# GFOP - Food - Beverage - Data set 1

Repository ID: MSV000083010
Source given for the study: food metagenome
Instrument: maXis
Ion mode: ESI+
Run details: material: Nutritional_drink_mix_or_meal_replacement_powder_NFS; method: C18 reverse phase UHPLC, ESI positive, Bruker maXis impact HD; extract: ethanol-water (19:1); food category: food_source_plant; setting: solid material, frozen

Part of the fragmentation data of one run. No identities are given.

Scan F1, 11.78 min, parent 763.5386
| m/z | rel. int. |
|---|---|
| 101.0723 | 100 |
| 175.1344 | 47 |
| 718.9781 | 42 |
| 525.3533 | 42 |
| 438.2899 | 40 |
| 718.7336 | 38 |
| 505.3379 | 37 |
| 409.2719 | 36 |
| 468.3061 | 36 |
| 737.5051 | 36 |
| 117.0908 | 34 |
| 718.4751 | 34 |
| 563.3803 | 34 |
| 719.2334 | 29 |
| 447.2991 | 29 |
| 739.4808 | 28 |
| 389.2567 | 28 |
| 497.8236 | 27 |
| 526.3514 | 26 |
| 468.8056 | 26 |
| 555.3677 | 26 |
| 410.2589 | 25 |
| 497.3197 | 25 |
| 507.3185 | 25 |
| 621.4214 | 25 |
| 439.2820 | 25 |
| 679.4630 | 24 |
| 613.4113 | 24 |

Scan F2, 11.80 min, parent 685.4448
| m/z | rel. int. |
|---|---|
| 685.4444 | 100 |
| 682.2051 | 21 |
| 682.4583 | 21 |
| 681.9572 | 12 |
| 682.7098 | 10 |
| 447.2975 | 8 |
| 682.9554 | 6 |
| 621.4263 | 5 |
| 679.4680 | 5 |
| 505.3408 | 5 |
| 496.3368 | 5 |
| 563.3802 | 4 |
| 175.1358 | 4 |
| 409.2720 | 4 |
| 467.3160 | 4 |
| 438.2930 | 4 |
| 117.0937 | 4 |
| 380.2516 | 4 |
| 389.2574 | 4 |
| 525.3589 | 4 |
| 331.2153 | 3 |
| 525.8571 | 2 |
| 680.4731 | 2 |
| 467.8145 | 2 |
| 371.2451 | 2 |
| 554.3785 | 2 |
| 683.4582 | 2 |
| 186.1273 | 2 |

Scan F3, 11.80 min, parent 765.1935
| m/z | rel. int. |
|---|---|
| 765.1918 | 100 |
| 762.7506 | 6 |
| 763.0093 | 6 |
| 101.0728 | 5 |
| 468.3044 | 4 |
| 410.2598 | 3 |
| 762.5062 | 3 |
| 497.3289 | 3 |
| 117.0911 | 3 |
| 447.3028 | 3 |
| 526.3438 | 3 |
| 763.2594 | 3 |
| 409.2716 | 3 |
| 439.2881 | 3 |
| 737.5080 | 2 |
| 389.2535 | 2 |
| 739.4968 | 2 |
| 380.2459 | 2 |
| 175.1343 | 2 |
| 467.3123 | 2 |
| 681.4450 | 2 |
| 555.3704 | 2 |
| 679.4723 | 2 |
| 468.8075 | 2 |
| 555.8679 | 2 |
| 584.8918 | 2 |
| 563.3806 | 2 |
| 621.4166 | 2 |

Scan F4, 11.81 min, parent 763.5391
| m/z | rel. int. |
|---|---|
| 117.0923 | 100 |
| 175.1351 | 93 |
| 439.2887 | 82 |
| 447.2945 | 81 |
| 737.5124 | 77 |
| 467.3077 | 75 |
| 496.3347 | 75 |
| 410.2640 | 72 |
| 438.2930 | 72 |
| 497.3265 | 70 |
| 563.3760 | 70 |
| 381.2409 | 70 |
| 99.0828 | 69 |
| 621.4254 | 67 |
| 555.3655 | 65 |
| 718.9814 | 62 |
| 505.3369 | 60 |
| 391.2359 | 60 |
| 526.3489 | 59 |
| 679.4714 | 59 |
| 718.7289 | 58 |
| 101.0729 | 56 |
| 468.8063 | 55 |
| 468.3063 | 54 |
| 233.1771 | 50 |
| 186.1252 | 48 |
| 157.1070 | 48 |
| 565.3558 | 46 |

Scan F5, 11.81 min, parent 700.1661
| m/z | rel. int. |
|---|---|
| 696.7170 | 100 |
| 696.9673 | 92 |
| 697.2176 | 69 |
| 696.4668 | 33 |
| 697.4711 | 28 |
| 697.7174 | 13 |
| 117.0933 | 13 |
| 447.2964 | 13 |
| 467.3142 | 12 |
| 409.2724 | 11 |
| 431.2849 | 11 |
| 489.3293 | 11 |
| 433.2832 | 10 |
| 491.3269 | 10 |
| 389.2539 | 10 |
| 438.2907 | 9 |
| 438.7955 | 9 |
| 460.3018 | 9 |
| 175.1375 | 8 |
| 380.2491 | 8 |
| 505.3425 | 8 |
| 679.4713 | 8 |
| 563.3787 | 8 |
| 665.4557 | 8 |
| 547.3671 | 8 |
| 496.3336 | 7 |
| 402.2633 | 7 |
| 549.3686 | 7 |

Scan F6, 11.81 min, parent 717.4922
| m/z | rel. int. |
|---|---|
| 175.1378 | 100 |
| 117.0945 | 99 |
| 403.2480 | 75 |
| 144.0795 | 73 |
| 419.2513 | 73 |
| 233.1797 | 71 |
| 548.3559 | 71 |
| 643.4246 | 70 |
| 715.4826 | 70 |
| 417.2630 | 69 |
| 709.4746 | 69 |
| 563.3684 | 66 |
| 453.3009 | 64 |
| 483.3195 | 62 |
| 475.3145 | 61 |
| 375.2296 | 61 |
| 447.2860 | 60 |
| 157.1237 | 59 |
| 715.2183 | 57 |
| 606.4026 | 57 |
| 497.3296 | 54 |
| 533.3442 | 53 |
| 570.3613 | 52 |
| 166.0943 | 50 |
| 89.0617 | 49 |
| 621.4208 | 48 |
| 511.3398 | 48 |
| 651.4167 | 48 |

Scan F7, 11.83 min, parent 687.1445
| m/z | rel. int. |
|---|---|
| 687.1435 | 100 |
| 685.4523 | 17 |
| 447.2990 | 6 |
| 467.3138 | 6 |
| 438.2915 | 6 |
| 505.3407 | 6 |
| 409.2717 | 5 |
| 621.4256 | 5 |
| 679.4688 | 4 |
| 380.2490 | 4 |
| 389.2557 | 4 |
| 496.3367 | 3 |
| 117.0930 | 3 |
| 467.8163 | 3 |
| 438.7926 | 3 |
| 409.7754 | 3 |
| 563.3826 | 3 |
| 525.3550 | 3 |
| 351.2311 | 2 |
| 525.8550 | 2 |
| 554.3798 | 2 |
| 680.4728 | 2 |
| 175.1359 | 2 |
| 564.3868 | 2 |
| 429.2922 | 2 |
| 233.1770 | 2 |
| 612.4163 | 2 |
| 331.2100 | 2 |

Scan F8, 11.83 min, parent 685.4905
| m/z | rel. int. |
|---|---|
| 682.4575 | 100 |
| 682.2073 | 69 |
| 679.4655 | 54 |
| 447.2979 | 49 |
| 438.2936 | 47 |
| 467.3146 | 47 |
| 505.3430 | 44 |
| 681.9573 | 44 |
| 409.2738 | 42 |
| 682.7065 | 37 |
| 621.4230 | 34 |
| 563.3794 | 32 |
| 389.2536 | 30 |
| 380.2511 | 28 |
| 496.3389 | 28 |
| 175.1360 | 26 |
| 117.0934 | 25 |
| 438.7944 | 24 |
| 682.9651 | 24 |
| 409.7713 | 22 |
| 467.8199 | 21 |
| 233.1798 | 21 |
| 525.3545 | 20 |
| 525.8626 | 19 |
| 680.4721 | 19 |
| 506.3408 | 17 |
| 157.1244 | 17 |
| 380.7557 | 17 |

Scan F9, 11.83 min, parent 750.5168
| m/z | rel. int. |
|---|---|
| 750.5178 | 100 |
| 707.7254 | 7 |
| 467.3154 | 4 |
| 707.9805 | 4 |
| 117.0929 | 4 |
| 707.4766 | 4 |
| 505.3438 | 4 |
| 504.3356 | 4 |
| 389.2583 | 4 |
| 417.2699 | 4 |
| 446.2923 | 4 |
| 496.3344 | 3 |
| 679.4710 | 3 |
| 438.2921 | 3 |
| 99.0832 | 3 |
| 175.1377 | 3 |
| 708.2235 | 3 |
| 475.3112 | 3 |
| 447.3007 | 3 |
| 737.5104 | 3 |
| 233.1753 | 3 |
| 563.3823 | 2 |
| 438.7935 | 2 |
| 504.8398 | 2 |
| 621.4191 | 2 |
| 409.2746 | 2 |
| 460.3080 | 2 |
| 562.3812 | 2 |

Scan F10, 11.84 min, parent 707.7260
| m/z | rel. int. |
|---|---|
| 707.7232 | 100 |
| 686.8084 | 9 |
| 687.4722 | 8 |
| 687.1461 | 8 |
| 563.3660 | 5 |
| 687.8104 | 5 |
| 175.1368 | 5 |
| 133.0896 | 4 |
| 446.2873 | 4 |
| 468.3058 | 4 |
| 117.0934 | 4 |
| 144.0816 | 3 |
| 447.2895 | 3 |
| 403.2572 | 3 |
| 704.4777 | 3 |
| 651.4286 | 3 |
| 424.2772 | 3 |
| 115.0793 | 3 |
| 188.1058 | 3 |
| 166.0959 | 3 |
| 657.4379 | 3 |
| 541.3491 | 3 |
| 548.3660 | 3 |
| 562.3723 | 3 |
| 432.2738 | 3 |
| 672.4438 | 3 |
| 551.3302 | 3 |
| 405.2527 | 3 |

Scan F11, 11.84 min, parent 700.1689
| m/z | rel. int. |
|---|---|
| 696.9680 | 100 |
| 696.7175 | 88 |
| 697.2173 | 56 |
| 697.4697 | 34 |
| 696.4672 | 27 |
| 697.7201 | 13 |
| 438.2910 | 10 |
| 117.0928 | 9 |
| 431.2846 | 8 |
| 447.2964 | 8 |
| 665.4527 | 7 |
| 409.2717 | 7 |
| 467.3159 | 7 |
| 460.3089 | 7 |
| 433.2793 | 7 |
| 175.1361 | 6 |
| 685.7125 | 6 |
| 563.3773 | 6 |
| 697.9714 | 5 |
| 679.4692 | 5 |
| 489.3242 | 5 |
| 607.4014 | 5 |
| 233.1823 | 5 |
| 375.2416 | 5 |
| 402.2627 | 4 |
| 491.3274 | 4 |
| 489.8288 | 4 |
| 460.8098 | 4 |

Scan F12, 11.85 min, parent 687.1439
| m/z | rel. int. |
|---|---|
| 687.1432 | 100 |
| 685.4539 | 13 |
| 679.4641 | 5 |
| 438.2926 | 5 |
| 447.2979 | 5 |
| 467.3134 | 5 |
| 409.2705 | 5 |
| 505.3420 | 4 |
| 389.2562 | 4 |
| 621.4260 | 4 |
| 563.3827 | 4 |
| 380.2506 | 4 |
| 496.3345 | 4 |
| 525.3558 | 3 |
| 117.0937 | 3 |
| 496.8375 | 3 |
| 467.8157 | 3 |
| 438.7978 | 3 |
| 409.7733 | 2 |
| 351.2282 | 2 |
| 554.3779 | 2 |
| 175.1353 | 2 |
| 371.2443 | 2 |
| 583.3987 | 2 |
| 680.4730 | 2 |
| 331.2147 | 2 |
| 622.4308 | 2 |
| 380.7508 | 2 |

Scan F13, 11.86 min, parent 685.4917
| m/z | rel. int. |
|---|---|
| 438.2953 | 100 |
| 682.4578 | 81 |
| 505.3414 | 81 |
| 467.3141 | 72 |
| 447.2988 | 70 |
| 621.4275 | 70 |
| 496.3342 | 63 |
| 679.4703 | 63 |
| 389.2564 | 60 |
| 380.2504 | 58 |
| 409.2681 | 53 |
| 563.3796 | 48 |
| 117.0934 | 47 |
| 681.9531 | 47 |
| 682.2079 | 43 |
| 525.3555 | 40 |
| 467.8143 | 39 |
| 682.7107 | 39 |
| 351.2316 | 38 |
| 175.1357 | 36 |
| 438.7918 | 34 |
| 409.7732 | 32 |
| 371.2461 | 32 |
| 186.1282 | 31 |
| 554.3800 | 29 |
| 322.2092 | 26 |
| 331.2141 | 25 |
| 680.4693 | 23 |

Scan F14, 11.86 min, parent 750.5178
| m/z | rel. int. |
|---|---|
| 750.5180 | 100 |
| 707.9716 | 4 |
| 475.3126 | 4 |
| 438.2940 | 4 |
| 467.3160 | 4 |
| 505.3394 | 4 |
| 417.2675 | 4 |
| 679.4681 | 3 |
| 504.3356 | 3 |
| 447.2974 | 3 |
| 388.2471 | 3 |
| 496.3321 | 3 |
| 117.0927 | 3 |
| 389.2540 | 3 |
| 708.2282 | 3 |
| 380.2528 | 3 |
| 175.1373 | 3 |
| 563.3787 | 3 |
| 737.5093 | 3 |
| 446.2908 | 3 |
| 409.2723 | 3 |
| 504.8297 | 2 |
| 533.3535 | 2 |
| 621.4285 | 2 |
| 637.4205 | 2 |
| 707.7297 | 2 |
| 511.3417 | 2 |
| 533.8567 | 2 |

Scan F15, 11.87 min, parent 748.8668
| m/z | rel. int. |
|---|---|
| 533.3563 | 100 |
| 504.3359 | 99 |
| 679.4688 | 90 |
| 117.0937 | 89 |
| 505.3408 | 83 |
| 707.7264 | 81 |
| 438.2945 | 78 |
| 563.3835 | 77 |
| 467.3161 | 75 |
| 409.2733 | 71 |
| 707.9793 | 70 |
| 446.2953 | 67 |
| 737.5018 | 67 |
| 621.4307 | 65 |
| 447.2905 | 63 |
| 475.3126 | 61 |
| 157.1233 | 58 |
| 175.1350 | 56 |
| 417.2686 | 54 |
| 389.2544 | 54 |
| 438.7943 | 53 |
| 380.2551 | 50 |
| 525.3568 | 50 |
| 496.3349 | 49 |
| 695.4599 | 49 |
| 313.2004 | 48 |
| 637.4148 | 47 |
| 99.0823 | 47 |

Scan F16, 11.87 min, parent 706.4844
| m/z | rel. int. |
|---|---|
| 686.8110 | 100 |
| 687.1433 | 74 |
| 117.0940 | 50 |
| 702.8267 | 48 |
| 687.4736 | 35 |
| 687.8126 | 30 |
| 417.2659 | 30 |
| 685.9645 | 27 |
| 519.3360 | 26 |
| 541.3558 | 24 |
| 166.0958 | 24 |
| 636.4099 | 22 |
| 175.1312 | 21 |
| 157.1226 | 20 |
| 133.0869 | 20 |
| 361.2239 | 20 |
| 233.1770 | 19 |
| 505.3327 | 19 |
| 651.4264 | 19 |
| 649.9327 | 19 |
| 447.2902 | 18 |
| 461.2959 | 18 |
| 535.3325 | 18 |
| 613.4134 | 18 |
| 511.3412 | 18 |
| 460.3066 | 17 |
| 607.3994 | 17 |
| 446.2886 | 17 |

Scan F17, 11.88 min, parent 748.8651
| m/z | rel. int. |
|---|---|
| 504.3349 | 100 |
| 117.0929 | 83 |
| 563.3804 | 79 |
| 467.3136 | 74 |
| 679.4631 | 72 |
| 447.3009 | 68 |
| 446.2873 | 66 |
| 475.3075 | 66 |
| 505.3370 | 59 |
| 409.2722 | 56 |
| 737.5026 | 56 |
| 380.2495 | 55 |
| 417.2717 | 54 |
| 525.3566 | 54 |
| 233.1785 | 53 |
| 496.3411 | 50 |
| 707.7198 | 49 |
| 99.0816 | 47 |
| 405.2508 | 47 |
| 707.4787 | 46 |
| 388.2487 | 46 |
| 621.4274 | 45 |
| 371.2480 | 45 |
| 389.2530 | 45 |
| 438.2906 | 44 |
| 446.7930 | 44 |
| 533.3514 | 43 |
| 467.8101 | 43 |

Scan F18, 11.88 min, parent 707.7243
| m/z | rel. int. |
|---|---|
| 707.7256 | 100 |
| 687.1400 | 19 |
| 686.8082 | 14 |
| 687.4794 | 12 |
| 687.8103 | 6 |
| 705.8181 | 5 |
| 705.4882 | 4 |
| 175.1349 | 4 |
| 432.2737 | 3 |
| 497.3184 | 3 |
| 454.2852 | 3 |
| 563.3681 | 3 |
| 188.1079 | 3 |
| 389.2476 | 3 |
| 505.3324 | 3 |
| 562.3759 | 3 |
| 593.3830 | 3 |
| 706.1567 | 3 |
| 453.2974 | 3 |
| 607.3846 | 3 |
| 666.4468 | 3 |
| 133.0859 | 3 |
| 409.2686 | 3 |
| 403.2462 | 2 |
| 402.2555 | 2 |
| 549.3480 | 2 |
| 419.2656 | 2 |
| 395.2590 | 2 |

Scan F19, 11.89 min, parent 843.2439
| m/z | rel. int. |
|---|---|
| 843.2424 | 100 |
| 117.0923 | 6 |
| 799.5248 | 5 |
| 527.3388 | 5 |
| 585.3781 | 4 |
| 157.1248 | 4 |
| 679.4660 | 4 |
| 614.4024 | 4 |
| 621.4216 | 4 |
| 556.3535 | 3 |
| 175.1361 | 3 |
| 643.4209 | 3 |
| 99.0826 | 3 |
| 505.3349 | 3 |
| 467.3142 | 3 |
| 563.3787 | 3 |
| 795.5452 | 3 |
| 440.2681 | 3 |
| 738.5113 | 3 |
| 186.1270 | 3 |
| 438.2918 | 3 |
| 643.9219 | 3 |
| 438.7972 | 3 |
| 737.5182 | 3 |
| 672.4451 | 3 |
| 841.5911 | 2 |
| 469.2949 | 2 |
| 498.3139 | 2 |

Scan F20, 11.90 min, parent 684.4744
| m/z | rel. int. |
|---|---|
| 438.2938 | 100 |
| 409.2738 | 99 |
| 447.2956 | 84 |
| 679.4714 | 83 |
| 621.4272 | 81 |
| 563.3828 | 80 |
| 505.3415 | 77 |
| 389.2545 | 71 |
| 496.3358 | 71 |
| 467.3147 | 67 |
| 380.2507 | 63 |
| 117.0946 | 58 |
| 525.3549 | 54 |
| 438.7916 | 44 |
| 175.1367 | 43 |
| 622.4291 | 38 |
| 680.4741 | 34 |
| 331.2137 | 34 |
| 496.8399 | 34 |
| 554.3773 | 34 |
| 467.8144 | 34 |
| 313.2032 | 33 |
| 409.7744 | 33 |
| 380.7542 | 32 |
| 525.8578 | 31 |
| 351.2324 | 31 |
| 554.8792 | 30 |
| 682.4557 | 29 |

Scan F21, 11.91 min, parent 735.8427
| m/z | rel. int. |
|---|---|
| 735.8416 | 100 |
| 467.3169 | 5 |
| 482.3190 | 5 |
| 453.2973 | 5 |
| 733.2376 | 5 |
| 447.2952 | 5 |
| 438.2934 | 5 |
| 696.7138 | 5 |
| 409.2738 | 4 |
| 117.0928 | 4 |
| 511.3435 | 4 |
| 696.4647 | 4 |
| 496.3409 | 4 |
| 733.4910 | 4 |
| 696.9707 | 4 |
| 563.3855 | 4 |
| 709.4759 | 4 |
| 540.3643 | 4 |
| 175.1355 | 4 |
| 621.4286 | 3 |
| 424.2781 | 3 |
| 389.2570 | 3 |
| 233.1765 | 3 |
| 687.1481 | 3 |
| 732.9830 | 3 |
| 733.7360 | 3 |
| 686.8061 | 3 |
| 687.4756 | 3 |

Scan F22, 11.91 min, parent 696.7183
| m/z | rel. int. |
|---|---|
| 696.7183 | 100 |
| 117.0921 | 6 |
| 460.3084 | 5 |
| 505.3340 | 5 |
| 621.4197 | 5 |
| 433.2748 | 4 |
| 467.3137 | 4 |
| 447.2939 | 4 |
| 679.4664 | 4 |
| 144.0775 | 4 |
| 540.3618 | 4 |
| 402.2661 | 3 |
| 453.2975 | 3 |
| 177.1155 | 3 |
| 175.1366 | 3 |
| 453.8032 | 3 |
| 489.3180 | 3 |
| 417.2657 | 3 |
| 438.7951 | 3 |
| 496.3322 | 3 |
| 607.4052 | 3 |
| 166.0923 | 3 |
| 482.3239 | 3 |
| 548.3575 | 3 |
| 622.4097 | 3 |
| 497.3311 | 3 |
| 519.3458 | 3 |
| 598.4008 | 3 |

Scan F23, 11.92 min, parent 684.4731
| m/z | rel. int. |
|---|---|
| 447.2987 | 100 |
| 409.2728 | 99 |
| 505.3419 | 81 |
| 467.3154 | 80 |
| 496.3378 | 77 |
| 621.4270 | 70 |
| 438.7950 | 70 |
| 438.2924 | 70 |
| 563.3819 | 67 |
| 679.4691 | 66 |
| 117.0921 | 58 |
| 389.2579 | 56 |
| 525.3563 | 51 |
| 380.2507 | 50 |
| 467.8162 | 44 |
| 409.7730 | 41 |
| 496.8376 | 40 |
| 351.2311 | 36 |
| 554.3771 | 35 |
| 371.2477 | 33 |
| 680.4736 | 30 |
| 525.8588 | 29 |
| 186.1278 | 28 |
| 583.4003 | 27 |
| 233.1767 | 27 |
| 682.4578 | 27 |
| 554.8809 | 27 |
| 175.1328 | 26 |

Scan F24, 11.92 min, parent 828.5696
| m/z | rel. int. |
|---|---|
| 828.5681 | 100 |
| 447.2882 | 5 |
| 505.3338 | 4 |
| 117.0928 | 4 |
| 409.2697 | 4 |
| 175.1357 | 3 |
| 534.3470 | 3 |
| 438.2934 | 3 |
| 563.3746 | 3 |
| 99.0822 | 3 |
| 737.5090 | 3 |
| 233.1765 | 3 |
| 621.4152 | 3 |
| 755.4839 | 3 |
| 389.2464 | 3 |
| 679.4639 | 3 |
| 476.3037 | 3 |
| 788.2737 | 3 |
| 795.5521 | 2 |
| 157.1230 | 2 |
| 186.1254 | 2 |
| 133.0886 | 2 |
| 650.4243 | 2 |
| 418.2586 | 2 |
| 738.5053 | 2 |
| 592.3751 | 2 |
| 825.0499 | 2 |
| 467.3085 | 2 |

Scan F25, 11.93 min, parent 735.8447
| m/z | rel. int. |
|---|---|
| 735.8430 | 100 |
| 733.2441 | 8 |
| 733.4904 | 5 |
| 733.7410 | 5 |
| 467.3130 | 5 |
| 447.2969 | 4 |
| 438.2960 | 4 |
| 679.4645 | 4 |
| 732.9909 | 4 |
| 117.0932 | 4 |
| 687.1402 | 4 |
| 409.2707 | 4 |
| 482.3209 | 4 |
| 496.3307 | 3 |
| 621.4252 | 3 |
| 505.3428 | 3 |
| 733.9942 | 3 |
| 99.0821 | 3 |
| 686.8090 | 3 |
| 696.7107 | 3 |
| 453.3028 | 3 |
| 233.1790 | 3 |
| 709.4818 | 3 |
| 511.3393 | 2 |
| 175.1362 | 2 |
| 366.2368 | 2 |
| 696.9669 | 2 |
| 395.2596 | 2 |

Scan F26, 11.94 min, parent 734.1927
| m/z | rel. int. |
|---|---|
| 482.3192 | 100 |
| 438.2956 | 93 |
| 540.3621 | 91 |
| 467.3144 | 84 |
| 511.3377 | 80 |
| 424.2792 | 78 |
| 621.4241 | 78 |
| 679.4694 | 77 |
| 563.3815 | 76 |
| 453.2989 | 75 |
| 419.2640 | 73 |
| 380.2513 | 72 |
| 505.3417 | 66 |
| 117.0948 | 65 |
| 409.2742 | 65 |
| 477.3115 | 64 |
| 730.7416 | 64 |
| 687.1428 | 63 |
| 447.2987 | 63 |
| 696.9692 | 62 |
| 389.2580 | 61 |
| 535.3531 | 60 |
| 175.1351 | 59 |
| 686.8069 | 59 |
| 157.1225 | 58 |
| 696.4691 | 57 |
| 730.5005 | 57 |
| 525.3573 | 57 |

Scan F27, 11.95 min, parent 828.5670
| m/z | rel. int. |
|---|---|
| 828.5673 | 100 |
| 621.4152 | 6 |
| 563.3720 | 5 |
| 505.3310 | 5 |
| 409.2728 | 5 |
| 679.4560 | 5 |
| 737.5064 | 5 |
| 175.1361 | 4 |
| 447.2884 | 4 |
| 117.0927 | 4 |
| 418.2602 | 4 |
| 476.3087 | 4 |
| 825.0555 | 4 |
| 795.5546 | 3 |
| 592.3868 | 3 |
| 467.3149 | 3 |
| 157.1250 | 3 |
| 115.0770 | 3 |
| 186.1265 | 3 |
| 525.3535 | 3 |
| 697.4445 | 3 |
| 496.3344 | 3 |
| 99.0831 | 3 |
| 476.7999 | 3 |
| 825.2999 | 3 |
| 534.3419 | 3 |
| 349.1900 | 2 |
| 563.8640 | 2 |

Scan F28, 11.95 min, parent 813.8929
| m/z | rel. int. |
|---|---|
| 813.8909 | 100 |
| 117.0923 | 4 |
| 447.3036 | 3 |
| 483.3096 | 3 |
| 512.3304 | 3 |
| 425.2668 | 3 |
| 454.2919 | 3 |
| 409.2684 | 3 |
| 737.5089 | 3 |
| 541.8544 | 2 |
| 777.2629 | 2 |
| 570.3701 | 2 |
| 380.2508 | 2 |
| 795.5556 | 2 |
| 389.2587 | 2 |
| 233.1781 | 2 |
| 421.2460 | 2 |
| 133.0888 | 2 |
| 157.1253 | 2 |
| 438.2925 | 2 |
| 810.5386 | 2 |
| 186.1279 | 2 |
| 99.0819 | 2 |
| 505.3427 | 2 |
| 777.5195 | 2 |
| 777.0165 | 2 |
| 541.3519 | 2 |
| 679.4644 | 2 |

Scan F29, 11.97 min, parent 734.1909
| m/z | rel. int. |
|---|---|
| 679.4705 | 100 |
| 482.3208 | 99 |
| 438.2925 | 95 |
| 389.2567 | 82 |
| 467.3183 | 78 |
| 709.4800 | 73 |
| 482.8208 | 72 |
| 175.1368 | 70 |
| 525.3572 | 70 |
| 447.2971 | 69 |
| 687.1478 | 65 |
| 395.2552 | 64 |
| 505.3406 | 64 |
| 686.8124 | 63 |
| 419.2667 | 63 |
| 696.7197 | 62 |
| 409.2748 | 61 |
| 424.2789 | 59 |
| 563.3846 | 59 |
| 621.4262 | 58 |
| 117.0945 | 56 |
| 730.4918 | 56 |
| 453.3000 | 53 |
| 496.3306 | 51 |
| 467.8166 | 47 |
| 366.2361 | 47 |
| 511.3510 | 46 |
| 696.9685 | 45 |

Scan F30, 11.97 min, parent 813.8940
| m/z | rel. int. |
|---|---|
| 813.8923 | 100 |
| 175.1366 | 3 |
| 117.0925 | 3 |
| 795.5498 | 3 |
| 483.3077 | 3 |
| 447.2962 | 3 |
| 467.3148 | 3 |
| 679.4672 | 3 |
| 496.3377 | 3 |
| 425.2695 | 3 |
| 570.3767 | 3 |
| 737.5147 | 2 |
| 99.0840 | 2 |
| 438.2938 | 2 |
| 409.2746 | 2 |
| 483.8105 | 2 |
| 396.2495 | 2 |
| 621.4214 | 2 |
| 186.1271 | 2 |
| 512.3297 | 2 |
| 541.3544 | 2 |
| 810.5449 | 2 |
| 657.4393 | 2 |
| 599.8998 | 2 |
| 563.3832 | 2 |
| 454.2898 | 2 |
| 769.5035 | 2 |
| 496.8332 | 2 |

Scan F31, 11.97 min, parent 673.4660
| m/z | rel. int. |
|---|---|
| 117.0941 | 100 |
| 671.4670 | 86 |
| 417.2705 | 64 |
| 133.0866 | 61 |
| 505.3363 | 61 |
| 533.3560 | 60 |
| 389.2536 | 57 |
| 541.3513 | 56 |
| 497.3238 | 56 |
| 447.2853 | 55 |
| 548.3486 | 54 |
| 625.4006 | 54 |
| 526.3448 | 53 |
| 671.2031 | 52 |
| 554.3610 | 52 |
| 424.2829 | 50 |
| 475.3112 | 50 |
| 115.0766 | 48 |
| 349.1924 | 48 |
| 425.2718 | 47 |
| 540.3622 | 47 |
| 670.9553 | 47 |
| 453.2937 | 46 |
| 177.1170 | 46 |
| 562.3700 | 45 |
| 468.2998 | 45 |
| 570.3728 | 45 |
| 642.9362 | 45 |

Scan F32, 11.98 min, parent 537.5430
| m/z | rel. int. |
|---|---|
| 282.2838 | 100 |
| 283.2861 | 21 |
| 299.3109 | 21 |
| 281.3010 | 12 |
| 300.3154 | 6 |
| 537.5460 | 5 |

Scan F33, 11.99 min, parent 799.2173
| m/z | rel. int. |
|---|---|
| 799.2181 | 100 |
| 755.2567 | 6 |
| 755.5042 | 6 |
| 755.0049 | 5 |
| 117.0931 | 4 |
| 461.2971 | 4 |
| 548.3600 | 3 |
| 755.7496 | 3 |
| 490.3193 | 3 |
| 157.1225 | 3 |
| 496.3322 | 3 |
| 175.1376 | 3 |
| 447.2985 | 3 |
| 467.3142 | 2 |
| 438.3002 | 2 |
| 505.3374 | 2 |
| 99.0813 | 2 |
| 621.4254 | 2 |
| 679.4706 | 2 |
| 432.2776 | 2 |
| 725.4729 | 2 |
| 519.3405 | 2 |
| 577.3767 | 2 |
| 409.2732 | 2 |
| 756.0057 | 2 |
| 737.5110 | 2 |
| 606.4047 | 2 |
| 797.5477 | 2 |

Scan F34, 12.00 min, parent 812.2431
| m/z | rel. int. |
|---|---|
| 795.5507 | 100 |
| 117.0932 | 94 |
| 454.2891 | 91 |
| 157.1260 | 83 |
| 505.3395 | 83 |
| 599.3946 | 80 |
| 541.3541 | 78 |
| 438.2926 | 77 |
| 409.2730 | 74 |
| 175.1358 | 73 |
| 467.3139 | 71 |
| 512.3328 | 70 |
| 425.2640 | 69 |
| 621.4259 | 64 |
| 570.3747 | 64 |
| 679.4724 | 58 |
| 525.3575 | 55 |
| 396.2467 | 54 |
| 447.2946 | 52 |
| 389.2570 | 51 |
| 628.4117 | 51 |
| 99.0828 | 51 |
| 496.3345 | 51 |
| 738.5117 | 50 |
| 563.3820 | 49 |
| 737.5139 | 48 |
| 233.1756 | 47 |
| 641.5245 | 47 |

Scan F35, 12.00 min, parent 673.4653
| m/z | rel. int. |
|---|---|
| 417.2610 | 100 |
| 117.0933 | 93 |
| 533.3502 | 84 |
| 313.2035 | 77 |
| 395.2597 | 77 |
| 512.3318 | 77 |
| 421.9361 | 76 |
| 556.3589 | 76 |
| 367.2281 | 75 |
| 349.1849 | 74 |
| 490.3190 | 72 |
| 447.3010 | 71 |
| 396.2507 | 70 |
| 460.3004 | 69 |
| 657.4387 | 69 |
| 671.4592 | 67 |
| 671.7866 | 67 |
| 453.3017 | 67 |
| 157.1253 | 65 |
| 144.0804 | 63 |
| 563.3824 | 63 |
| 175.1374 | 59 |
| 233.1765 | 58 |
| 569.3911 | 57 |
| 534.3448 | 56 |
| 570.3641 | 56 |
| 527.3362 | 54 |
| 511.3362 | 53 |

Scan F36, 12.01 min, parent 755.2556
| m/z | rel. int. |
|---|---|
| 755.2558 | 100 |
| 735.8409 | 12 |
| 735.5041 | 12 |
| 751.5117 | 7 |
| 117.0931 | 6 |
| 751.7505 | 6 |
| 233.1788 | 5 |
| 736.1803 | 5 |
| 144.0795 | 4 |
| 166.0901 | 4 |
| 99.0813 | 4 |
| 679.4479 | 4 |
| 177.1176 | 4 |
| 702.4505 | 3 |
| 751.8539 | 3 |
| 519.3372 | 3 |
| 439.2867 | 3 |
| 577.3820 | 3 |
| 504.3263 | 3 |
| 563.3723 | 3 |
| 133.0885 | 3 |
| 752.0141 | 3 |
| 752.5292 | 3 |
| 548.3630 | 3 |
| 659.4137 | 3 |
| 592.3908 | 3 |
| 644.4069 | 3 |
| 718.4877 | 3 |

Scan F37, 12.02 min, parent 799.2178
| m/z | rel. int. |
|---|---|
| 799.2186 | 100 |
| 496.3386 | 5 |
| 755.5067 | 4 |
| 755.2533 | 4 |
| 548.3624 | 3 |
| 461.2959 | 3 |
| 175.1371 | 3 |
| 467.3143 | 3 |
| 409.2729 | 3 |
| 117.0935 | 3 |
| 679.4700 | 3 |
| 490.3195 | 3 |
| 755.0029 | 3 |
| 99.0836 | 3 |
| 621.4297 | 3 |
| 432.2772 | 3 |
| 505.3421 | 3 |
| 795.5490 | 3 |
| 737.5129 | 2 |
| 519.3394 | 2 |
| 606.4031 | 2 |
| 313.2041 | 2 |
| 157.1254 | 2 |
| 525.3558 | 2 |
| 435.2631 | 2 |
| 447.2969 | 2 |
| 403.2526 | 2 |
| 438.2969 | 2 |

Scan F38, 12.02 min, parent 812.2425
| m/z | rel. int. |
|---|---|
| 483.3124 | 100 |
| 175.1360 | 87 |
| 454.2898 | 84 |
| 541.3513 | 81 |
| 679.4669 | 78 |
| 496.3340 | 72 |
| 795.5551 | 72 |
| 438.2960 | 70 |
| 737.5132 | 67 |
| 621.4246 | 67 |
| 525.3604 | 67 |
| 425.2675 | 65 |
| 186.1287 | 64 |
| 641.5125 | 64 |
| 409.2747 | 62 |
| 467.3089 | 62 |
| 599.3938 | 61 |
| 173.1018 | 61 |
| 99.0821 | 60 |
| 117.0947 | 55 |
| 389.2583 | 55 |
| 512.3374 | 55 |
| 570.8799 | 54 |
| 505.3439 | 53 |
| 447.2975 | 53 |
| 115.0779 | 52 |
| 657.4345 | 51 |
| 628.4236 | 51 |

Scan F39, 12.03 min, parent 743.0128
| m/z | rel. int. |
|---|---|
| 740.7487 | 100 |
| 504.3350 | 69 |
| 721.5037 | 62 |
| 741.5071 | 61 |
| 117.0923 | 56 |
| 741.2405 | 54 |
| 722.7355 | 54 |
| 721.1635 | 54 |
| 741.0002 | 50 |
| 175.1360 | 49 |
| 133.0871 | 48 |
| 650.4384 | 48 |
| 417.2694 | 47 |
| 475.3155 | 47 |
| 687.4829 | 45 |
| 115.0771 | 43 |
| 687.1437 | 43 |
| 740.5009 | 41 |
| 419.2456 | 41 |
| 720.8266 | 40 |
| 144.0790 | 40 |
| 614.9035 | 40 |
| 541.3519 | 39 |
| 686.8109 | 37 |
| 534.3406 | 35 |
| 635.4225 | 35 |
| 614.4066 | 33 |
| 694.4617 | 33 |

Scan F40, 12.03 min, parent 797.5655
| m/z | rel. int. |
|---|---|
| 755.2486 | 100 |
| 409.2740 | 95 |
| 519.3446 | 93 |
| 461.2986 | 87 |
| 432.2780 | 84 |
| 467.3163 | 84 |
| 548.3640 | 82 |
| 117.0941 | 79 |
| 175.1376 | 79 |
| 737.5157 | 78 |
| 755.5046 | 74 |
| 438.2938 | 73 |
| 447.2997 | 70 |
| 157.1244 | 68 |
| 606.9089 | 63 |
| 795.5555 | 62 |
| 490.3203 | 62 |
| 233.1799 | 56 |
| 99.0836 | 54 |
| 621.4257 | 52 |
| 577.8805 | 52 |
| 755.0078 | 52 |
| 606.4012 | 52 |
| 151.0884 | 51 |
| 496.8358 | 50 |
| 389.2579 | 49 |
| 577.3810 | 49 |
| 496.3359 | 49 |

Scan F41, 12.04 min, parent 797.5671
| m/z | rel. int. |
|---|---|
| 117.0939 | 100 |
| 175.1372 | 97 |
| 795.5547 | 94 |
| 548.3629 | 91 |
| 490.3177 | 91 |
| 432.2809 | 81 |
| 438.2937 | 77 |
| 157.1257 | 74 |
| 461.2987 | 72 |
| 737.5136 | 71 |
| 496.3371 | 67 |
| 548.8634 | 66 |
| 519.3395 | 65 |
| 403.2520 | 63 |
| 621.4304 | 62 |
| 467.3164 | 62 |
| 606.4055 | 60 |
| 409.2707 | 59 |
| 99.0831 | 59 |
| 447.3006 | 58 |
| 755.0054 | 58 |
| 505.3387 | 57 |
| 679.4757 | 57 |
| 151.0875 | 56 |
| 525.3574 | 51 |
| 87.0464 | 48 |
| 490.8205 | 47 |
| 409.7723 | 47 |

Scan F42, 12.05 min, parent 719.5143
| m/z | rel. int. |
|---|---|
| 431.2847 | 100 |
| 505.3403 | 79 |
| 117.0930 | 68 |
| 467.3158 | 64 |
| 621.4258 | 56 |
| 438.2973 | 55 |
| 679.4703 | 55 |
| 409.2718 | 53 |
| 233.1781 | 50 |
| 525.3589 | 50 |
| 563.3855 | 50 |
| 491.3296 | 49 |
| 380.2550 | 49 |
| 447.2996 | 46 |
| 175.1375 | 45 |
| 460.8079 | 45 |
| 490.3215 | 41 |
| 489.3328 | 41 |
| 389.2571 | 40 |
| 409.7723 | 39 |
| 518.3503 | 38 |
| 496.3355 | 37 |
| 433.2822 | 36 |
| 577.3868 | 36 |
| 157.1262 | 36 |
| 547.3704 | 35 |
| 665.4517 | 33 |
| 115.0782 | 32 |

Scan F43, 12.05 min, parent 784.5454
| m/z | rel. int. |
|---|---|
| 784.5441 | 100 |
| 744.5021 | 5 |
| 744.2543 | 4 |
| 743.9986 | 4 |
| 117.0948 | 4 |
| 447.3001 | 3 |
| 468.3098 | 3 |
| 497.3258 | 3 |
| 410.2659 | 3 |
| 621.4319 | 3 |
| 555.3632 | 3 |
| 526.8476 | 3 |
| 438.2935 | 2 |
| 679.4658 | 2 |
| 744.7537 | 2 |
| 781.0178 | 2 |
| 439.7863 | 2 |
| 526.3502 | 2 |
| 175.1356 | 2 |
| 184.0799 | 2 |
| 186.1271 | 2 |
| 737.5134 | 2 |
| 467.3161 | 2 |
| 496.3429 | 2 |
| 157.1289 | 2 |
| 439.2868 | 2 |
| 409.2786 | 2 |
| 99.0833 | 2 |

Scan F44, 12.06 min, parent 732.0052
| m/z | rel. int. |
|---|---|
| 729.7392 | 100 |
| 729.9955 | 98 |
| 730.2382 | 60 |
| 729.4883 | 56 |
| 730.5002 | 50 |
| 511.3496 | 47 |
| 117.0946 | 42 |
| 482.3236 | 39 |
| 175.1352 | 39 |
| 133.0867 | 38 |
| 569.3806 | 38 |
| 709.4785 | 38 |
| 679.4630 | 37 |
| 512.3406 | 36 |
| 389.2591 | 36 |
| 313.2024 | 35 |
| 665.4398 | 33 |
| 706.4944 | 33 |
| 570.3923 | 32 |
| 505.3385 | 32 |
| 563.3840 | 32 |
| 467.3191 | 32 |
| 453.2961 | 31 |
| 144.0820 | 31 |
| 409.2741 | 30 |
| 497.3366 | 30 |
| 534.3447 | 30 |
| 477.3105 | 29 |

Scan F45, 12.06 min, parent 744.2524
| m/z | rel. int. |
|---|---|
| 744.2491 | 100 |
| 721.1700 | 9 |
| 720.8352 | 8 |
| 721.5021 | 6 |
| 740.7460 | 5 |
| 117.0934 | 5 |
| 166.0966 | 4 |
| 741.5026 | 4 |
| 439.2883 | 4 |
| 504.3379 | 4 |
| 732.9986 | 4 |
| 687.4725 | 4 |
| 740.4893 | 3 |
| 495.3293 | 3 |
| 711.4799 | 3 |
| 233.1795 | 3 |
| 707.4745 | 3 |
| 548.3618 | 3 |
| 686.8063 | 3 |
| 707.7283 | 3 |
| 393.2156 | 3 |
| 741.1655 | 3 |
| 483.3142 | 3 |
| 642.4283 | 3 |
| 115.0751 | 3 |
| 175.1339 | 3 |
| 446.2900 | 3 |
| 461.2980 | 3 |

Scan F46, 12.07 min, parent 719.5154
| m/z | rel. int. |
|---|---|
| 438.2951 | 100 |
| 117.0930 | 91 |
| 505.3365 | 86 |
| 431.2875 | 77 |
| 447.2977 | 76 |
| 460.3053 | 76 |
| 679.4703 | 70 |
| 621.4215 | 67 |
| 175.1370 | 66 |
| 99.0840 | 65 |
| 467.3161 | 63 |
| 563.3808 | 63 |
| 402.2667 | 59 |
| 380.2523 | 58 |
| 665.4574 | 58 |
| 496.3365 | 54 |
| 491.3246 | 51 |
| 438.7963 | 51 |
| 496.8372 | 51 |
| 373.2480 | 50 |
| 460.8086 | 48 |
| 518.3532 | 48 |
| 607.4029 | 47 |
| 157.1244 | 46 |
| 409.2739 | 45 |
| 389.2540 | 45 |
| 525.3646 | 45 |
| 375.2450 | 45 |

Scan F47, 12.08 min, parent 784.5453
| m/z | rel. int. |
|---|---|
| 784.5440 | 100 |
| 439.2850 | 4 |
| 555.3679 | 4 |
| 438.2945 | 4 |
| 117.0919 | 3 |
| 526.3500 | 3 |
| 468.3079 | 3 |
| 497.3306 | 3 |
| 381.2466 | 3 |
| 496.3346 | 3 |
| 99.0824 | 3 |
| 679.4710 | 3 |
| 744.2544 | 2 |
| 780.7770 | 2 |
| 744.0026 | 2 |
| 781.2729 | 2 |
| 739.5002 | 2 |
| 447.3029 | 2 |
| 563.3797 | 2 |
| 584.3937 | 2 |
| 621.4300 | 2 |
| 175.1355 | 2 |
| 410.2633 | 2 |
| 409.2758 | 2 |
| 505.3394 | 2 |
| 438.7991 | 2 |
| 737.5123 | 2 |
| 467.3206 | 2 |

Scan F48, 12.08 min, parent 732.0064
| m/z | rel. int. |
|---|---|
| 706.4922 | 100 |
| 117.0940 | 96 |
| 729.9929 | 93 |
| 706.1592 | 88 |
| 729.7372 | 83 |
| 730.4996 | 73 |
| 175.1372 | 64 |
| 729.4805 | 63 |
| 706.8309 | 61 |
| 447.3003 | 55 |
| 709.4792 | 53 |
| 133.0885 | 52 |
| 511.8430 | 50 |
| 467.3162 | 50 |
| 424.2786 | 45 |
| 482.3164 | 45 |
| 730.2449 | 45 |
| 535.3422 | 43 |
| 157.1264 | 43 |
| 571.3745 | 43 |
| 643.4172 | 41 |
| 476.3005 | 41 |
| 598.4016 | 39 |
| 534.3531 | 38 |
| 711.4828 | 37 |
| 418.2654 | 37 |
| 563.3750 | 37 |
| 419.2649 | 36 |

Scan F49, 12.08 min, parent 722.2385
| m/z | rel. int. |
|---|---|
| 722.2382 | 100 |
| 718.9855 | 12 |
| 679.4697 | 8 |
| 718.7398 | 7 |
| 460.3071 | 7 |
| 438.2941 | 7 |
| 719.2349 | 6 |
| 431.2843 | 6 |
| 117.0944 | 6 |
| 621.4196 | 6 |
| 496.3342 | 6 |
| 489.3332 | 6 |
| 447.2984 | 5 |
| 467.3134 | 5 |
| 380.2515 | 5 |
| 563.3771 | 5 |
| 518.3555 | 5 |
| 525.8586 | 5 |
| 491.3194 | 5 |
| 505.3385 | 5 |
| 99.0832 | 5 |
| 409.2732 | 4 |
| 718.4848 | 4 |
| 389.2566 | 4 |
| 433.2800 | 4 |
| 373.2439 | 4 |
| 402.2666 | 4 |
| 613.4134 | 4 |

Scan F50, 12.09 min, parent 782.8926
| m/z | rel. int. |
|---|---|
| 780.7750 | 100 |
| 781.0250 | 92 |
| 467.3188 | 77 |
| 468.3057 | 72 |
| 439.2841 | 63 |
| 389.2569 | 62 |
| 175.1365 | 61 |
| 526.3518 | 61 |
| 737.5152 | 60 |
| 497.3292 | 56 |
| 584.3935 | 56 |
| 117.0944 | 55 |
| 780.5242 | 54 |
| 447.3004 | 52 |
| 525.3555 | 52 |
| 409.2721 | 49 |
| 744.2504 | 46 |
| 781.2764 | 45 |
| 496.3392 | 45 |
| 555.3668 | 43 |
| 99.0832 | 43 |
| 621.4282 | 43 |
| 410.2696 | 43 |
| 233.1783 | 40 |
| 563.3903 | 40 |
| 505.3433 | 40 |
| 157.1253 | 39 |
| 584.8924 | 38 |

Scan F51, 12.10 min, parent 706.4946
| m/z | rel. int. |
|---|---|
| 706.4951 | 100 |
| 679.4722 | 7 |
| 438.2962 | 6 |
| 409.2755 | 6 |
| 447.3029 | 6 |
| 467.3183 | 6 |
| 380.2516 | 5 |
| 505.3423 | 5 |
| 117.0936 | 5 |
| 438.7997 | 4 |
| 496.3384 | 4 |
| 621.4254 | 4 |
| 467.8217 | 4 |
| 563.3864 | 4 |
| 175.1369 | 4 |
| 525.3574 | 4 |
| 389.2589 | 3 |
| 496.8449 | 3 |
| 233.1822 | 3 |
| 554.3848 | 3 |
| 157.1071 | 3 |
| 409.7802 | 3 |
| 525.8592 | 3 |
| 331.2188 | 2 |
| 680.4731 | 2 |
| 583.4042 | 2 |
| 641.5190 | 2 |
| 351.2303 | 2 |
